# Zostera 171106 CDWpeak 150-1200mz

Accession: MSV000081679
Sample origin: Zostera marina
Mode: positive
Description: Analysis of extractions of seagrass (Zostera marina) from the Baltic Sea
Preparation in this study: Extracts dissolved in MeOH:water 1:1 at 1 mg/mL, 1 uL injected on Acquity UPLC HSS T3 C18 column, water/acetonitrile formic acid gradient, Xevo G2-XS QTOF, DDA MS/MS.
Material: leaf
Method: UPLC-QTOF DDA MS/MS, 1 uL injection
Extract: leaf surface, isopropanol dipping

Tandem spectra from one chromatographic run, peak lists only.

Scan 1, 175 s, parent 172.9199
    ProductMz    norm. int.
---------------------------
      154.971             5
      155.964             5
      156.967             5
      158.002           100
      158.082             5
      158.956             7
      158.966             6
      159.083             6
      163.118            11

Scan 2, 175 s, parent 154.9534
    ProductMz    norm. int.
---------------------------
      153.965             3
      154.000            26
      154.043             9
      154.070             4
      154.078             7
      154.125            16
      154.959             7
      154.988           100
      155.015             4
      155.072             3
      155.087            21
      155.105             5
      155.151             4

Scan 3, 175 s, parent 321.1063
    ProductMz    norm. int.
---------------------------
      237.834             5
      237.866             7
      238.823            12
      238.835            11
      238.899             6
      240.834             7
      265.887             4
      279.086             5
      280.011             6
      303.143           100
      304.155             4

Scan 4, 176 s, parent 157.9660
    ProductMz    norm. int.
---------------------------
      156.981             2
      157.049             3
      157.081            13
      157.106             4
      157.134             1
      158.001            68
      158.035             2
      158.060             1
      158.096           100
      158.121             4
      158.135             1
      158.156             1

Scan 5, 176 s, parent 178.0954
    ProductMz    norm. int.
---------------------------
      155.109            45
      158.961           100
      159.004            32
      159.115            29
      159.956            18
      160.002            20
      161.055            28
      161.065            18
      161.104            34
      162.040            18
      171.934            19

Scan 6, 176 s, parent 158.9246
    ProductMz    norm. int.
---------------------------
      151.986            86
      152.943           100

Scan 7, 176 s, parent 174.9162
    ProductMz    norm. int.
---------------------------
      158.003           100
      158.954             7
      158.965             6

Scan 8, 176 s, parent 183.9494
    ProductMz    norm. int.
---------------------------
      151.864            51
      155.083            65
      165.070            49
      165.888            51
      167.019           100
      167.960            51
      169.980            69

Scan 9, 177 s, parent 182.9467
    ProductMz    norm. int.
---------------------------
      151.111            35
      153.092            82
      153.958           100
      156.049            34
      157.105            43
      165.987            69
      167.011            55
      180.102            60

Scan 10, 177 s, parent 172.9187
    ProductMz    norm. int.
---------------------------
      155.976             6
      156.971             5
      158.002           100
      158.958             5
      158.964             5

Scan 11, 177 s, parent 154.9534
    ProductMz    norm. int.
---------------------------
      154.005             3
      154.054             3
      154.063             3
      154.085             2
      154.102             2
      154.119             2
      154.157             2
      154.968             7
      154.990           100
      155.064             2
      155.079             4
      155.090            11
      155.109             2

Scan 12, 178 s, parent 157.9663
    ProductMz    norm. int.
---------------------------
      155.851           100
      155.981            90

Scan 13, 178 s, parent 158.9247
    ProductMz    norm. int.
---------------------------
      156.039            84
      157.111           100

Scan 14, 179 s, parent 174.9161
    ProductMz    norm. int.
---------------------------
      153.077             6
      155.071             5
      156.975            11
      158.001           100
      158.011            20
      158.958            19
      159.112             7

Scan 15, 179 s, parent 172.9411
    ProductMz    norm. int.
---------------------------
      154.968             6
      158.002           100
      158.964            14

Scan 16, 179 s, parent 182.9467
    ProductMz    norm. int.
---------------------------
      153.098            31
      153.966            30
      153.998            25
      155.049            25
      161.059           100
      165.928            30
      167.012            64
      168.053            45
      173.192            28
      178.991            30
      181.108            39

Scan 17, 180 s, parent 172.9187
    ProductMz    norm. int.
---------------------------
      153.079             7
      154.959             5
      158.003           100

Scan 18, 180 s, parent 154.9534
    ProductMz    norm. int.
---------------------------
      153.965             8
      153.993            12
      154.002             5
      154.010             2
      154.076             3
      154.083             5
      154.125             4
      154.965             6
      154.987           100
      155.077             4
      155.084            11
      155.094            10
      155.134             2
      155.162             8

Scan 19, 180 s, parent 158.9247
    ProductMz    norm. int.
---------------------------
      155.165           100
      157.089            72

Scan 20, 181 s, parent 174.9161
    ProductMz    norm. int.
---------------------------
      155.972             4
      158.002           100
      158.962            13
      159.001             4

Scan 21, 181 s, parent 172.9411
    ProductMz    norm. int.
---------------------------
      154.966             9
      155.978             5
      158.001           100
      158.961            14
      159.009             7

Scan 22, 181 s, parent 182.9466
    ProductMz    norm. int.
---------------------------
      150.970            68
      155.107            78
      165.932            74
      166.058            58
      166.121           100
      167.014            79
      173.841            60
      175.833            86

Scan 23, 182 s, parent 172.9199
    ProductMz    norm. int.
---------------------------
      155.974             8
      158.003           100
      158.966             5
      159.007             7

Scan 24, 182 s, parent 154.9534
    ProductMz    norm. int.
---------------------------
      153.978             4
      153.992             7
      154.002             3
      154.054             3
      154.061             2
      154.092             2
      154.159            11
      154.971             7
      154.981            14
      154.991           100
      155.038             2
      155.087            13
      155.099             5
      155.112             5
      155.125             9
      155.149            14
      155.157             5

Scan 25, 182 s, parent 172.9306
    ProductMz    norm. int.
---------------------------
      155.971             8
      157.997            31
      158.004           100
      158.959            11
      158.968             4

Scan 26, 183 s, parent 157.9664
    ProductMz    norm. int.
---------------------------
      156.994             1
      157.035             1
      157.043             3
      157.058             1
      157.069             1
      157.086             3
      157.101             2
      157.112             1
      158.002            49
      158.042             1
      158.073             1
      158.096           100
      158.118             1
      158.127             1
      158.161             5
      158.170             2

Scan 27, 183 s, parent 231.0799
    ProductMz    norm. int.
---------------------------
      151.951            10
      152.905             8
      164.109             6
      169.973             6
      174.130             7
      180.788             8
      187.091             6
      188.944             6
      188.987            12
      189.011             6
      189.929            25
      189.939            35
      189.972           100
      190.974            12
      190.993            29
      191.012            15
      191.936            13
      191.961             9
      191.976            30
      192.981            36
      193.129            10
      193.930            93
      193.959             7
      212.094             6
      214.152            20
      215.044             6
      215.114            16
      216.051            14

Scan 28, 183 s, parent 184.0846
    ProductMz    norm. int.
---------------------------
      154.101           100
      155.085            55

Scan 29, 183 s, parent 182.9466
    ProductMz    norm. int.
---------------------------
      151.040            68
      154.099            73
      155.084           100
      167.087            48
      178.991            87

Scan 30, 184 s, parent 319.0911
    ProductMz    norm. int.
---------------------------
      186.876             6
      192.966             6
      217.128            12
      217.864             6
      230.905            12
      233.013             8
      233.920             7
      235.028             7
      236.014             6
      236.835           100
      236.885             6
      236.972             7
      237.832             9
      238.813             6
      238.835            43
      238.847            10
      238.903             7
      238.999             7
      254.967             7
      258.870             7
      258.894             8
      259.872            17
      260.304            13
      261.109             9
      261.138             6
      261.176             6
      262.927             8
      263.111             6
      263.878             6
      277.104            17
      278.052             9
      279.013             7
      291.202            15
      303.128            16
      303.145            13
      304.909             9

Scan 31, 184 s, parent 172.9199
    ProductMz    norm. int.
---------------------------
      149.985             5
      155.088             5
      157.069             6
      158.003           100
      158.952             5

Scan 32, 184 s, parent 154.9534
    ProductMz    norm. int.
---------------------------
      153.064           100

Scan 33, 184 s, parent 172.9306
    ProductMz    norm. int.
---------------------------
      154.964             6
      154.984             8
      155.071             4
      155.973             9
      158.000           100
      158.008            44
      158.965             6
      159.003             5
      160.062             4

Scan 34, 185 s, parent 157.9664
    ProductMz    norm. int.
---------------------------
      156.976             1
      157.047             6
      157.073             2
      157.085             3
      157.104             3
      157.132             1
      157.164             1
      158.002            49
      158.049             1
      158.056             1
      158.070             1
      158.096           100
      158.163             4

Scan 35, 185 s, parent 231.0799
    ProductMz    norm. int.
---------------------------
      151.939            12
      151.949            11
      170.080             7
      175.066             8
      175.923            31
      183.928             7
      188.985            10
      189.030             8
      189.156             8
      189.932            36
      189.940            46
      189.972           100
      191.931            19
      191.969            35
      191.976             8
      191.991             7
      192.932            12
      192.975            23
      193.113             8
      193.133            42
      193.927            52
      193.936            34
      193.990            12
      194.019            10
      194.138            20
      201.099            12
      217.053            10
      231.080            38

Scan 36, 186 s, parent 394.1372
    ProductMz    norm. int.
---------------------------
      244.213           100
      245.214             9

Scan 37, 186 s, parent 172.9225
    ProductMz    norm. int.
---------------------------
      155.972             7
      158.003           100

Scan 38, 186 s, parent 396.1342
    ProductMz    norm. int.
---------------------------
      156.109             5
      213.046             5
      227.854             5
      244.214           100
      244.227            22
      245.212            26
      245.224            32
      247.178             6
      259.113             4
      310.978             4
      314.886             5

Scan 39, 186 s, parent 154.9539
    ProductMz    norm. int.
---------------------------
      153.996            29
      154.076             6
      154.161             4
      154.964            10
      154.990           100
      155.070            17
      155.089            10
      155.121             7
      155.155            30

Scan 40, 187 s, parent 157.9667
    ProductMz    norm. int.
---------------------------
      156.967             2
      157.045             2
      157.055             4
      157.067             1
      157.082             6
      157.109             3
      158.003            67
      158.051             1
      158.096           100
      158.118             1
      158.140             1
      158.155             5
      158.188             1
